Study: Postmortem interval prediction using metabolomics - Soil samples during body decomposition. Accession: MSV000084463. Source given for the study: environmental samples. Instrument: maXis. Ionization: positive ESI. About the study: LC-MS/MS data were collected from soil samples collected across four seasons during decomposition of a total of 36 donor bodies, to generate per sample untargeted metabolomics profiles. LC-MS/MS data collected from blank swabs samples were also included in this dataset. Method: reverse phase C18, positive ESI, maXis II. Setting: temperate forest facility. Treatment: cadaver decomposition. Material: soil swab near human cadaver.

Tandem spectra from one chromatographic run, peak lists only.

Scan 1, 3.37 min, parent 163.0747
105.031(15); 163.073(100)

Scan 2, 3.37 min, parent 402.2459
86.094(8); 133.086(17); 163.073(11); 163.119(8); 167.066(8); 169.121(7); 188.091(8); 191.074(9); 205.105(7); 219.109(12)
233.076(11); 248.086(9); 249.073(12); 293.166(10); 303.021(7); 339.118(8); 365.149(8); 365.172(10); 371.057(11); 400.086(11)
400.318(11); 402.248(100)

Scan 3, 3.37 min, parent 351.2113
142.164(32); 151.092(26); 163.089(31); 166.985(26); 181.081(26); 181.100(46); 185.099(30); 195.070(36); 205.096(26); 205.120(29)
235.085(64); 269.191(34); 281.096(28); 290.031(27); 293.131(42); 307.132(34); 334.194(26); 335.036(31); 335.070(26); 349.169(89)
349.194(100); 349.277(27)

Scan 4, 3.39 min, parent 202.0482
84.955(67); 91.056(81); 93.070(37); 105.035(100); 116.982(47); 155.105(67); 178.996(80); 183.097(91); 184.018(73)

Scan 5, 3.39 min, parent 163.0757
105.031(13); 119.083(11); 140.984(9); 163.072(100)

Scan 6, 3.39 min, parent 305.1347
98.983(9); 139.077(9); 167.002(7); 182.977(6); 191.084(8); 217.068(2); 242.027(8); 263.134(6); 283.049(7); 301.060(8)
303.100(5); 305.134(100)

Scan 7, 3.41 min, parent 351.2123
111.047(4); 173.121(4); 184.107(4); 223.117(4); 233.135(4); 235.093(7); 251.107(7); 251.131(7); 279.064(5); 293.115(7)
295.060(5); 307.186(5); 309.103(5); 330.156(6); 331.199(5); 333.168(5); 333.199(10); 333.319(4); 335.185(4); 339.139(4)
349.178(22); 351.213(100)

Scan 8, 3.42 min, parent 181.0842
105.034(100); 106.034(22); 121.104(22); 123.047(33); 137.057(18); 163.037(19); 163.058(16); 163.076(24); 165.086(19); 165.110(11)
181.083(81)

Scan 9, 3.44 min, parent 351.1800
100.089(27); 135.123(46); 145.074(26); 149.039(30); 156.086(34); 163.148(31); 171.071(39); 209.059(27); 209.139(31); 225.043(36)
233.086(28); 239.061(27); 267.116(32); 283.040(31); 307.113(41); 315.186(32); 325.996(27); 331.152(28); 333.175(26); 349.052(25)
349.163(100); 349.200(50)

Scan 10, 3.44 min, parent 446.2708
149.052(31); 153.094(30); 154.083(28); 179.107(39); 187.104(27); 193.057(26); 218.020(28); 233.081(100); 233.115(25); 234.080(59)
235.085(29); 236.062(37); 247.121(35); 251.080(26); 269.051(28); 296.122(26); 315.105(30); 346.185(31); 393.291(29); 419.228(30)
428.171(27); 444.317(39)

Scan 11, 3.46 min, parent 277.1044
117.064(61); 137.078(70); 143.063(57); 156.080(59); 163.116(72); 178.925(31); 209.121(55); 233.077(52); 233.119(100); 249.107(49)
252.001(60); 253.046(47); 257.165(24); 275.087(31); 275.139(61)

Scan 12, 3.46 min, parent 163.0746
105.031(16); 121.090(14); 157.984(14); 163.078(100)

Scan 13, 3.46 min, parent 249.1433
97.072(4); 101.087(1); 176.997(4); 191.096(2); 221.880(3); 228.054(2); 231.137(4); 238.021(3); 241.027(4); 249.142(100)

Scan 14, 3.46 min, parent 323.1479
99.041(7); 123.047(5); 149.008(5); 165.081(4); 177.130(5); 179.181(7); 197.004(4); 209.114(4); 215.041(4); 225.141(5)
232.084(7); 233.108(6); 250.165(5); 259.125(4); 265.184(4); 265.238(8); 277.050(4); 304.195(4); 305.182(8); 321.125(7)
321.179(15); 323.146(100)

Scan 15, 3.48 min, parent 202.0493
97.068(100); 139.114(54); 141.090(72); 143.106(81); 172.109(74); 174.148(62)

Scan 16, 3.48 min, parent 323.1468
123.118(17); 127.126(18); 163.114(22); 166.029(21); 167.043(25); 167.144(32); 189.086(16); 189.114(19); 198.106(16); 207.035(19)
233.066(16); 247.095(20); 263.234(18); 300.074(17); 303.106(20); 303.126(16); 305.176(19); 307.160(25); 321.102(27); 321.175(38)
321.245(22); 323.143(100)

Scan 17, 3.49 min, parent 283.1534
99.046(73); 105.037(47); 111.119(38); 160.957(34); 163.118(44); 163.968(35); 167.147(65); 183.146(34); 189.175(55); 204.057(38)
220.989(34); 232.081(41); 241.054(34); 245.223(41); 247.240(61); 248.238(34); 252.102(42); 263.165(47); 265.111(33); 265.143(41)
265.256(100); 267.155(33)

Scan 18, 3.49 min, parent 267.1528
84.957(29); 114.099(100); 187.073(87); 187.106(45); 195.073(78); 195.107(41); 201.115(60); 207.147(72); 209.146(49); 209.167(41)
226.043(33); 230.127(45); 235.061(57); 239.151(49); 249.138(87); 249.176(40); 265.233(47)

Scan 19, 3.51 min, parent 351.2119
89.055(7); 123.082(8); 149.058(8); 165.057(8); 167.034(10); 177.119(8); 223.087(10); 224.075(9); 225.078(10); 235.114(10)
243.095(6); 291.150(7); 295.149(17); 307.128(11); 315.158(7); 315.199(9); 329.179(7); 333.211(12); 349.126(8); 349.158(20)
349.200(34); 351.213(100)

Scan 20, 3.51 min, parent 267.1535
127.113(18); 142.998(11); 155.106(23); 173.103(8); 183.095(8); 189.116(10); 209.063(14); 215.016(16); 225.110(6); 233.123(9)
249.125(7); 249.154(8); 249.186(10); 250.155(8); 265.085(4); 265.136(6); 267.153(100)

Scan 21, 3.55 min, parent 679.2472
337.102(42); 338.108(14); 365.134(100); 366.137(13); 367.115(3)

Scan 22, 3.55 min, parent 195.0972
140.945(9); 195.099(100)

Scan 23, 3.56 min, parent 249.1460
101.047(91); 121.098(100); 127.115(100); 146.087(84); 155.112(88); 165.068(90); 165.125(97); 171.046(18); 193.129(51); 195.090(46)
202.056(72); 207.101(65); 215.002(59); 220.129(84); 222.170(81)

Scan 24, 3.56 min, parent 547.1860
165.044(2); 233.077(15); 234.071(3); 280.054(2); 335.191(4); 337.023(3); 337.102(100); 338.108(22); 339.109(3); 365.119(4)
545.305(3)

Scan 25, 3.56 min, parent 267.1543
89.971(11); 135.079(13); 135.095(10); 151.076(9); 151.132(3); 197.017(14); 207.081(11); 209.146(10); 209.188(8); 215.038(9)
237.177(4); 248.087(13); 248.236(6); 249.116(9); 249.147(9); 250.081(6); 250.177(8); 265.241(8); 267.153(100)

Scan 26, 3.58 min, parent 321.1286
105.028(11); 115.077(11); 123.044(6); 137.032(14); 142.102(6); 192.124(8); 195.126(7); 221.074(5); 236.060(7); 237.055(8)
259.143(7); 265.144(8); 275.117(9); 277.151(8); 287.172(4); 301.170(6); 305.147(5); 319.127(6); 319.154(8); 319.189(5)
319.231(7); 321.129(100)

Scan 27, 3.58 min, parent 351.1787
109.056(7); 121.043(9); 153.098(9); 161.106(5); 191.110(8); 193.094(9); 201.129(6); 203.106(6); 239.136(6); 247.101(5)
247.130(8); 269.180(8); 280.202(7); 315.156(6); 315.203(7); 317.168(6); 329.034(7); 333.302(6); 334.185(6); 349.060(5)
349.175(57); 349.202(100)

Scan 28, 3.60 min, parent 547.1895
233.042(2); 233.076(14); 234.082(3); 337.103(100); 338.063(3); 338.111(20); 339.108(5)

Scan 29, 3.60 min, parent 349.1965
97.061(6); 101.051(6); 121.060(6); 167.091(8); 173.158(6); 179.100(6); 185.120(4); 193.152(6); 196.066(6); 209.089(5)
212.061(5); 235.099(5); 243.110(5); 249.111(6); 277.142(5); 282.861(6); 286.061(6); 312.216(5); 329.021(6); 333.210(9)
347.254(5); 349.198(100)

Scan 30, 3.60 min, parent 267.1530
99.982(15); 109.074(5); 149.101(15); 151.048(14); 173.139(13); 177.131(16); 183.092(21); 199.093(10); 205.188(19); 209.071(6)
223.124(4); 249.139(10); 251.123(10); 262.012(16); 267.154(100)

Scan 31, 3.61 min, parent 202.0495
141.053(70); 171.051(100); 179.002(46); 191.056(72)

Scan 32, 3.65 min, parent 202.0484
91.052(13); 122.108(18); 125.097(16); 141.074(18); 147.077(21); 153.098(11); 165.160(14); 173.038(16); 178.985(10); 196.993(13)
202.050(100)

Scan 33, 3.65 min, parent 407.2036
97.060(7); 99.038(9); 167.069(10); 225.104(8); 233.055(12); 233.115(7); 237.119(8); 241.046(8); 250.988(9); 251.123(39)
252.129(8); 258.093(8); 267.100(7); 278.141(8); 293.080(7); 311.148(8); 322.145(9); 336.104(8); 356.995(7); 391.239(9)
405.181(21); 407.201(100)

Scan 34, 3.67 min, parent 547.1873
233.057(6); 233.080(10); 234.073(5); 337.103(100); 338.105(22)

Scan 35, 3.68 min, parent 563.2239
194.055(4); 249.111(17); 251.044(3); 251.124(6); 259.090(4); 261.143(3); 269.096(3); 283.059(4); 295.042(4); 325.194(4)
334.167(3); 337.102(100); 338.074(7); 338.108(13); 339.085(4); 339.117(5); 350.124(3); 351.178(4); 353.157(6); 432.963(3)
434.054(4); 561.406(3)

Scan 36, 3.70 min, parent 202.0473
193.115(100); 194.034(87)

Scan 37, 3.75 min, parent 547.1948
139.114(2); 233.077(10); 234.074(5); 335.174(9); 336.188(2); 336.999(3); 337.103(100); 337.167(3); 338.050(3); 338.092(17)
339.111(3); 351.098(2); 387.138(2); 526.329(2); 529.306(2)

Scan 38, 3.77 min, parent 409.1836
129.090(14); 131.072(15); 161.102(14); 181.087(20); 209.071(20); 209.116(14); 221.105(15); 233.065(19); 235.134(18); 249.132(14)
265.056(16); 280.138(14); 293.217(16); 299.154(15); 301.090(17); 339.201(14); 357.218(15); 389.235(17); 391.188(14); 407.148(20)
407.209(86); 409.182(100)

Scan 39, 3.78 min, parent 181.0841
88.932(9); 131.971(11); 134.098(10); 138.033(12); 139.066(13); 143.997(12); 159.965(5); 163.150(7); 181.080(100)

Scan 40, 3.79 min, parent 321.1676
153.053(9); 155.106(26); 181.046(3); 191.113(15); 203.063(17); 206.977(10); 233.070(13); 239.200(10); 264.077(12); 267.187(9)
275.064(8); 279.056(9); 286.151(12); 297.043(9); 303.214(5); 304.201(9); 317.134(11); 319.106(17); 319.151(28); 319.188(17)
319.215(10); 321.165(100)

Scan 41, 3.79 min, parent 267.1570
111.080(10); 127.127(4); 153.118(11); 163.088(8); 185.137(15); 225.970(8); 245.048(7); 249.100(8); 249.147(24); 249.188(8)
265.100(12); 267.153(100)

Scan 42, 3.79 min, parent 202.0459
95.045(67); 109.099(43); 119.050(93); 121.091(100); 126.112(33); 133.979(87); 145.084(83); 156.019(92); 184.066(82); 185.116(60)
194.036(25)

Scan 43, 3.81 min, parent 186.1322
99.077(26); 128.101(20); 145.100(19); 146.112(22); 159.966(16); 163.114(42); 181.126(34); 186.134(100)

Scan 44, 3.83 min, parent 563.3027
103.058(9); 146.079(6); 191.021(7); 211.117(7); 233.074(9); 236.145(7); 237.189(6); 246.151(6); 249.117(7); 265.078(6)
283.158(6); 284.138(7); 337.106(26); 355.061(7); 365.132(8); 365.223(6); 411.172(6); 417.031(7); 535.188(7); 560.765(7)
561.277(8); 563.308(100)

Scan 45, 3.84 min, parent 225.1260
93.970(51); 99.044(100); 105.074(34); 112.984(53); 112.999(94); 123.115(26); 149.100(30); 163.106(53); 181.059(64); 183.101(52)
185.055(44); 191.101(12); 191.969(16); 200.963(36); 207.136(35); 209.102(39)

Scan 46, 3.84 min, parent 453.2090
137.130(15); 167.832(18); 186.102(14); 212.130(19); 247.128(16); 249.150(23); 251.128(14); 252.141(16); 259.075(20); 267.094(17)
267.155(23); 277.174(14); 283.146(17); 309.104(22); 334.059(22); 335.178(28); 337.182(21); 365.162(18); 433.238(21); 451.055(15)
451.177(47); 451.251(100)

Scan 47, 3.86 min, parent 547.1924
81.029(3); 143.116(2); 221.070(2); 225.156(2); 232.795(4); 233.074(17); 261.140(2); 272.104(2); 273.115(3); 335.179(4)
337.037(4); 337.104(100); 338.106(25); 339.111(5); 353.105(2); 381.168(2); 455.216(2); 509.245(3); 526.994(3); 544.261(4)
545.238(2)

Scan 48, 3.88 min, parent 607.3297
153.077(9); 165.088(8); 182.092(7); 199.117(7); 209.119(7); 223.133(7); 240.130(8); 245.125(8); 250.950(9); 261.149(7)
267.153(11); 291.104(12); 307.139(8); 337.072(9); 337.097(10); 365.127(18); 366.131(15); 569.192(10); 605.150(10); 605.205(15)
605.326(17); 607.328(100)

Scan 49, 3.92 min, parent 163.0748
105.032(100); 106.033(24); 122.100(13); 147.056(4)

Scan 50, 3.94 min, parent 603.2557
84.038(3); 99.078(3); 189.107(3); 231.102(3); 233.078(3); 236.069(2); 243.134(3); 249.073(3); 261.109(16); 262.100(3)
289.160(3); 320.124(3); 351.216(3); 360.133(3); 364.992(3); 365.077(11); 365.137(100); 365.194(5); 366.141(16); 367.139(4)
369.170(3); 385.186(4)

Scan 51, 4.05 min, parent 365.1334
163.075(2); 167.141(2); 170.154(13); 207.058(1); 214.175(2); 221.121(3); 223.115(1); 239.073(2); 244.103(2); 282.084(1)
296.076(1); 297.098(2); 312.161(2); 321.165(2); 323.079(2); 337.169(2); 344.956(2); 346.201(2); 360.066(1); 363.179(5)
363.241(1); 365.130(100)

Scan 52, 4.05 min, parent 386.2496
93.066(5); 149.045(7); 162.050(8); 191.063(5); 191.144(6); 195.037(6); 213.115(7); 217.032(7); 219.080(9); 245.126(5)
246.076(5); 267.115(7); 277.225(5); 278.221(4); 286.096(5); 305.214(6); 352.225(5); 360.154(7); 367.183(6); 369.195(7)
369.254(10); 386.249(100)

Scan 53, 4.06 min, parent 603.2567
133.082(3); 229.088(2); 243.076(3); 261.106(25); 262.107(6); 289.123(5); 348.115(2); 363.169(2); 365.133(100); 365.194(3)
366.025(2); 366.070(4); 366.136(21); 367.124(2); 367.150(3); 367.204(5); 443.225(3)

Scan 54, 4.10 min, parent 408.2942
99.048(16); 105.019(12); 123.046(12); 149.049(15); 170.153(100); 171.152(11); 175.116(11); 181.120(16); 183.093(10); 211.128(11)
212.103(14); 229.155(13); 247.121(15); 253.147(14); 267.093(12); 275.126(10); 300.127(13); 323.187(10); 388.257(15); 397.285(11)
401.839(13); 408.295(56)

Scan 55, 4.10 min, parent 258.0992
105.036(37); 111.073(32); 117.092(51); 124.089(34); 160.987(100); 163.068(51); 163.984(36); 164.080(52); 177.980(33); 178.993(40)
179.008(43); 192.059(30); 196.974(66); 197.010(65); 200.982(30); 207.036(46); 215.015(88); 221.158(40); 234.118(35); 239.142(29)
240.131(50); 258.098(67)

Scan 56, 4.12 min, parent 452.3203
149.058(2); 170.081(2); 170.154(100); 171.154(11); 214.184(3); 261.110(3); 326.189(2); 326.219(5); 452.321(41)

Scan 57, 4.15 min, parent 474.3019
133.032(6); 165.126(6); 171.120(7); 175.090(5); 177.105(6); 213.118(7); 213.149(10); 217.081(5); 227.110(6); 233.082(13)
234.068(7); 235.080(5); 261.107(26); 262.120(16); 263.095(5); 283.151(5); 365.096(6); 417.186(9); 439.264(5); 454.335(6)
457.222(5); 474.297(100)

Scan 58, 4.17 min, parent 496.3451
145.102(10); 170.122(12); 170.152(100); 171.156(10); 183.084(12); 183.128(10); 235.029(10); 240.085(10); 241.132(10); 254.037(10)
259.090(42); 261.111(96); 262.109(9); 271.061(11); 273.061(9); 277.205(10); 334.115(11); 337.103(12); 433.291(10); 477.268(12)
493.287(14); 496.342(57)

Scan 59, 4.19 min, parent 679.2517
95.051(2); 157.103(2); 158.079(2); 337.033(6); 337.107(57); 338.111(11); 349.170(3); 365.056(5); 365.133(100); 365.193(3)
366.133(17); 367.121(4); 367.170(3); 371.232(2)

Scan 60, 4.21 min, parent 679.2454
337.104(47); 338.108(11); 339.102(2); 365.136(100); 366.141(18); 367.138(4)

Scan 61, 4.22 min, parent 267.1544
99.040(10); 105.033(4); 109.101(8); 110.854(4); 138.052(6); 159.118(9); 174.100(11); 182.056(8); 191.179(7); 208.144(11)
227.057(7); 231.096(12); 231.130(7); 233.136(7); 233.160(8); 239.147(6); 251.148(9); 251.196(8); 265.257(11); 267.157(100)

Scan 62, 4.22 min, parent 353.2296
145.025(18); 150.117(13); 168.105(11); 181.058(15); 199.142(14); 203.002(15); 222.034(11); 223.176(14); 265.078(13); 267.147(11)
269.109(13); 295.149(10); 319.217(19); 329.130(14); 333.197(22); 334.223(15); 335.145(15); 337.202(11); 351.145(31); 351.215(94)
351.281(11); 353.224(100)

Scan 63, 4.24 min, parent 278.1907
91.037(52); 105.027(73); 117.068(100); 135.116(46); 153.067(52); 178.063(60); 178.997(87); 179.082(78); 191.085(74); 192.086(46)
193.108(49); 205.087(51); 208.199(56); 209.162(34); 213.883(82); 218.106(49); 221.095(68); 233.121(93); 236.977(38); 237.086(41)
243.163(35); 261.018(79)
